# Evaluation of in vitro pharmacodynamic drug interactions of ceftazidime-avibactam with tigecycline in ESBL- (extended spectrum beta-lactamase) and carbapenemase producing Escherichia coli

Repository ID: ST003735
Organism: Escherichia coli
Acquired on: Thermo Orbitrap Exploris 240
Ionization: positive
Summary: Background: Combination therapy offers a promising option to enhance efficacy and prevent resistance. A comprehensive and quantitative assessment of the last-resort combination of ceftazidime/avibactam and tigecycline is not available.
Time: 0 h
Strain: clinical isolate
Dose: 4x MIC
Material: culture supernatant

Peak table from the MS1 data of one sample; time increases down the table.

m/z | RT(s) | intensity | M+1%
358.119 | 314 | 3.4e6 | 16
217.137 | 314 | 2.7e6 | 18
686.422 | 314 | 2.4e6 | -
342.145 | 314 | 1.8e6 | 19
649.391 | 314 | 1.1e6 | 40
277.168 | 314 | 1.0e6 | -
639.320 | 314 | 9.9e5 | -
245.132 | 315 | 1.9e6 | 14
548.311 | 315 | 1.6e6 | 29
534.295 | 315 | 1.5e6 | 27
545.311 | 315 | 7.2e5 | -
132.081 | 316 | 7.8e5 | -
449.216 | 317 | 2.2e6 | -
547.327 | 317 | 1.8e6 | 24
84.081 | 317 | 1.4e6 | -
481.265 | 318 | 4.2e6 | 26
70.065 | 318 | 3.7e6 | -
525.302 | 318 | 2.0e6 | 31
366.202 | 318 | 1.2e6 | -
637.358 | 318 | 1.2e6 | 31
256.097 | 318 | 1.1e6 | -
433.242 | 318 | 8.6e5 | -
588.359 | 318 | 8.1e5 | 33
199.144 | 318 | 6.7e5 | -
69.070 | 319 | 3.7e6 | -
382.245 | 319 | 3.4e6 | 21
144.102 | 319 | 1.9e6 | -
227.139 | 319 | 1.5e6 | -
171.149 | 319 | 1.2e6 | -
293.113 | 320 | 1.2e6 | -
72.079 | 320 | 1.1e6 | -
625.391 | 321 | 9.4e5 | 37
412.184 | 321 | 8.0e5 | -
356.218 | 321 | 7.8e5 | -
664.401 | 321 | 6.3e5 | -
70.065 | 322 | 4.4e6 | -
213.123 | 322 | 3.1e6 | 16
424.207 | 322 | 1.6e6 | 22
601.391 | 322 | 1.4e6 | 31
218.151 | 322 | 1.2e6 | -
610.307 | 322 | 7.8e5 | -
178.086 | 323 | 2.9e6 | -
115.086 | 323 | 2.5e6 | 9
638.423 | 323 | 2.0e6 | 43
217.146 | 323 | 7.5e5 | -
212.147 | 323 | 7.5e5 | -
255.170 | 323 | 6.0e5 | -
691.423 | 324 | 1.3e6 | -
257.161 | 324 | 1.3e6 | -
229.167 | 324 | 1.2e6 | -
147.113 | 325 | 6.0e5 | -
132.082 | 326 | 1.1e6 | -
618.324 | 326 | 9.6e5 | 43
228.162 | 326 | 8.7e5 | -
479.297 | 326 | 6.6e6 | 25
657.378 | 326 | 6.2e6 | 27
211.144 | 326 | 5.3e6 | -
92.110 | 326 | 5.1e6 | -
546.349 | 326 | 3.9e6 | 26
173.128 | 326 | 2.8e6 | -
453.210 | 326 | 2.5e6 | 17
629.386 | 326 | 2.4e6 | 37
577.337 | 326 | 1.5e6 | 28
228.417 | 326 | 9.3e5 | -
350.147 | 326 | 7.4e5 | -
603.370 | 326 | 7.1e5 | -
215.132 | 326 | 6.3e5 | -
692.426 | 326 | 6.1e5 | -
340.184 | 327 | 7.6e6 | 17
209.103 | 327 | 3.2e6 | 10
673.352 | 327 | 2.7e6 | 53
182.092 | 327 | 1.5e6 | -
300.191 | 327 | 1.5e6 | -
667.368 | 327 | 1.1e6 | -
433.276 | 327 | 6.5e5 | -
566.321 | 328 | 2.0e6 | 27
384.158 | 328 | 1.9e6 | -
421.160 | 328 | 1.8e6 | -
677.407 | 328 | 1.5e6 | 30
634.344 | 328 | 1.4e6 | -
437.237 | 328 | 1.2e6 | -
319.199 | 328 | 1.1e6 | -
297.155 | 328 | 9.9e5 | -
366.213 | 328 | 8.7e5 | -
457.263 | 328 | 6.8e5 | -
164.070 | 329 | 4.4e6 | 11
116.082 | 329 | 3.1e6 | -
156.042 | 330 | 1.2e6 | -
640.402 | 330 | 8.8e5 | 46
84.081 | 330 | 8.1e5 | -
233.161 | 331 | 4.2e6 | 11
429.270 | 331 | 2.7e6 | 18
612.359 | 331 | 1.6e6 | 46
226.147 | 331 | 1.1e6 | -
574.343 | 331 | 8.2e5 | -
150.058 | 332 | 3.2e6 | -
221.092 | 332 | 9.4e5 | -
330.202 | 332 | 8.2e5 | -
394.197 | 333 | 2.2e6 | 16
227.152 | 333 | 1.6e6 | -
585.360 | 333 | 7.3e5 | 36
209.128 | 334 | 5.6e6 | 15
575.321 | 334 | 1.7e6 | 31
343.234 | 334 | 1.4e6 | 22
159.076 | 334 | 1.2e6 | -
295.176 | 334 | 1.2e6 | -
490.185 | 335 | 1.3e6 | 24
322.176 | 335 | 9.8e5 | -
603.349 | 335 | 6.2e5 | -
444.212 | 336 | 6.2e6 | 28
596.339 | 336 | 2.2e6 | 31
511.250 | 336 | 1.8e6 | 26
212.139 | 336 | 1.7e6 | -
588.302 | 336 | 1.0e6 | -
467.261 | 336 | 7.7e5 | 26
373.160 | 337 | 2.6e6 | 22
669.360 | 337 | 9.0e5 | 38
182.081 | 338 | 1.0e6 | -
589.322 | 338 | 1.0e6 | 35
296.162 | 338 | 8.4e5 | -
644.331 | 339 | 9.5e5 | 44
84.081 | 339 | 7.5e5 | -
237.087 | 339 | 6.7e5 | -
408.212 | 339 | 1.0e6 | -
344.193 | 339 | 8.8e5 | -
521.260 | 339 | 6.8e5 | 30
118.103 | 339 | 6.4e5 | -
120.065 | 340 | 2.2e6 | -
379.205 | 340 | 6.9e5 | -
118.068 | 341 | 6.6e5 | -
452.250 | 342 | 3.7e6 | 30
118.083 | 342 | 1.5e6 | -
119.083 | 343 | 7.5e5 | -
227.102 | 344 | 5.6e6 | 11
488.319 | 344 | 2.0e6 | 22
358.161 | 344 | 1.4e6 | 15
255.158 | 344 | 1.3e6 | -
378.202 | 345 | 3.4e6 | -
70.065 | 346 | 6.8e6 | -
216.136 | 346 | 3.5e6 | -
70.064 | 346 | 2.2e6 | -
454.265 | 346 | 8.6e5 | -
118.090 | 346 | 8.5e5 | -
118.104 | 346 | 7.4e5 | -
215.144 | 348 | 6.9e6 | -
314.218 | 348 | 4.8e6 | 14
577.297 | 348 | 1.6e6 | 38
118.089 | 348 | 1.4e6 | -
215.151 | 348 | 8.8e5 | -
370.174 | 348 | 7.5e5 | -
587.291 | 348 | 6.0e5 | -
546.349 | 349 | 4.2e6 | 30
431.297 | 349 | 3.7e6 | 18
215.128 | 349 | 1.2e6 | -
592.333 | 349 | 9.9e5 | 33
237.123 | 350 | 6.8e6 | 12
441.234 | 350 | 2.3e6 | -
169.133 | 350 | 1.7e6 | -
146.060 | 350 | 7.0e5 | -
70.064 | 351 | 4.9e6 | 9
189.074 | 351 | 2.5e6 | 8
356.158 | 351 | 1.4e6 | -
340.184 | 351 | 1.1e6 | -
228.416 | 351 | 9.0e5 | -
320.163 | 351 | 7.2e5 | -
329.134 | 351 | 1.9e6 | -
543.265 | 351 | 9.5e5 | -
253.095 | 351 | 6.5e5 | -
141.066 | 352 | 3.1e6 | -
588.359 | 352 | 2.1e6 | 25
215.182 | 352 | 2.0e6 | -
329.149 | 352 | 1.5e6 | -
182.081 | 352 | 1.4e6 | -
611.375 | 352 | 1.2e6 | -
74.060 | 352 | 9.7e5 | -
146.117 | 353 | 7.2e6 | 8
374.228 | 353 | 4.8e6 | 17
348.203 | 353 | 1.3e6 | -
447.224 | 353 | 1.2e6 | -
603.370 | 353 | 9.9e5 | -
403.255 | 353 | 6.8e5 | -
133.032 | 354 | 4.8e6 | -
215.134 | 354 | 4.4e6 | -
288.191 | 354 | 1.8e6 | -
273.156 | 354 | 9.0e5 | -
512.271 | 354 | 8.3e5 | -
500.307 | 355 | 3.0e6 | 28
566.317 | 355 | 1.9e6 | 33
574.344 | 355 | 1.7e6 | -
502.323 | 355 | 1.7e6 | 29
500.223 | 355 | 1.6e6 | 24
352.187 | 355 | 1.1e6 | 22
215.097 | 355 | 9.0e5 | -
324.132 | 355 | 6.2e5 | -
495.281 | 356 | 3.1e6 | 27
302.150 | 356 | 1.7e6 | -
617.386 | 356 | 1.1e6 | 37
144.102 | 356 | 1.0e6 | -
559.344 | 356 | 8.3e5 | -
427.255 | 356 | 7.7e5 | -
